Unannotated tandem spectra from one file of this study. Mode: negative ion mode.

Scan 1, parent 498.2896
65.0842 5
68.9308 95
68.9413 100
109.0289 5
133.1059 5
159.0650 5
208.8853 5
410.9182 5
434.7451 5
498.2887 43

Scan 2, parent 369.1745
69.2435 5
69.9105 3
96.9600 100
369.1746 82

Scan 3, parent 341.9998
59.0132 29
182.8969 87
184.8776 14
200.9075 88
202.8869 25
250.9972 26
252.0051 78
269.0072 86
295.9944 100
314.0086 22

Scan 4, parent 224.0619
96.9600 100
178.8339 10
224.0621 59

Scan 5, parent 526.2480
68.9388 100
74.0243 4
96.9598 5
165.1330 3
170.0189 4

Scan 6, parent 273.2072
69.8251 19
83.8448 3
97.1433 4
107.8113 3
121.6576 3
234.4517 2
271.1911 4
273.2071 100

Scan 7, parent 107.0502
64.4340 21
65.6903 21
70.4587 100
71.5654 26
71.7467 39
98.5932 22
107.0497 24

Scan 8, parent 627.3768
52.6509 21
71.7533 34
75.0084 25
75.4147 16
80.8308 19
94.7637 19
99.2812 16
109.0423 16
627.3770 100

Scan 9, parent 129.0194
70.0496 100

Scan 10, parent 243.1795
62.0380 2
96.1041 1
153.1560 1
166.1822 1
174.9575 1
181.1592 2
182.1626 29
225.1699 4
226.1531 48
243.1799 100

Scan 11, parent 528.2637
68.9352 24
68.9428 72
69.0658 14
74.0243 100
96.9600 45
448.3091 84
528.2650 88

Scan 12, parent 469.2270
57.0783 5
68.9364 100
68.9453 92
96.9597 56
198.9658 4
205.1233 4
206.1390 5
351.3758 5
469.2261 15

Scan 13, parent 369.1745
96.9600 81
369.1746 100

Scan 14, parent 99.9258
70.1560 1
70.1877 1
70.2496 1
83.9309 2
99.9258 100

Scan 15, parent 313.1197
59.0134 2
69.9592 12
228.8385 2
285.1248 3
313.1197 100

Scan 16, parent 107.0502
56.0670 30
70.6187 100
99.6417 33

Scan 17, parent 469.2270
68.9453 100
72.9762 3
96.9600 46
103.0323 3
161.1632 3
229.7378 2
283.9244 3
335.8417 3
412.0582 3
469.2268 34

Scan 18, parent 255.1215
59.0134 90
108.9908 5
187.1339 100
193.1596 4
219.8454 43
237.1496 53
255.1216 4

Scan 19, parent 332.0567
59.0132 33
70.0489 64
103.9201 100
104.9277 48
151.9409 40
199.0785 15
243.0690 65
274.0512 18
287.0584 50
288.0654 14

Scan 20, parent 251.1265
59.0911 1
102.8987 1
115.9618 1
139.1625 1
179.1069 1
183.1392 21
200.2233 1
203.1042 5
223.1314 13
251.1265 100

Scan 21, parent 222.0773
61.0659 16
80.0139 18
121.0290 20
162.0184 15
176.8372 43
222.0757 100

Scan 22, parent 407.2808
59.9046 19
68.9852 27
68.9918 100
108.0216 22
255.0323 18
376.6592 18

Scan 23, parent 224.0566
61.9878 6
64.0138 5
96.9601 74
104.9278 25
166.0142 5
179.0346 8
190.0510 8
194.0586 6
224.0565 100

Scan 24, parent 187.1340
61.9879 17
99.9256 5
100.9535 5
129.9366 4
141.1290 77
141.8681 100
142.1319 5
142.9441 5
159.8787 23
187.1341 46

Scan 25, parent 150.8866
51.7657 25
52.3633 20
56.0236 23
70.5637 100
101.1563 26
115.8255 22

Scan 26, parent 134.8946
59.0133 3
69.0217 14
69.9859 1
70.0126 2
73.0368 1
75.0085 30
99.9256 5
134.8946 100

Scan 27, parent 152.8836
63.2754 49
65.0900 45
70.0173 100
71.7388 43
78.9587 97
92.3243 39

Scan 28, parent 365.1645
80.9651 100
82.9610 22
82.9688 3
365.1646 13

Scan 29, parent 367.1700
69.9451 2
80.9651 60
82.9610 100
82.9687 14

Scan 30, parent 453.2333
68.9528 59
96.9600 100
205.9732 3
406.3971 3
408.9314 3
453.2317 56

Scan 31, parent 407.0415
56.3462 75
63.3116 74
71.6792 71
71.7720 92
76.9699 100
156.0894 68
179.7966 69

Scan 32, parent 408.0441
70.0529 35
70.9559 23
76.0083 6
76.8753 6
94.9804 11
96.9764 100
106.0898 5
146.8681 27
324.0212 33
342.0321 15

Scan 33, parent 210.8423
70.2187 100
73.6123 11
79.6589 13
129.8675 13
174.8396 59
176.8363 28
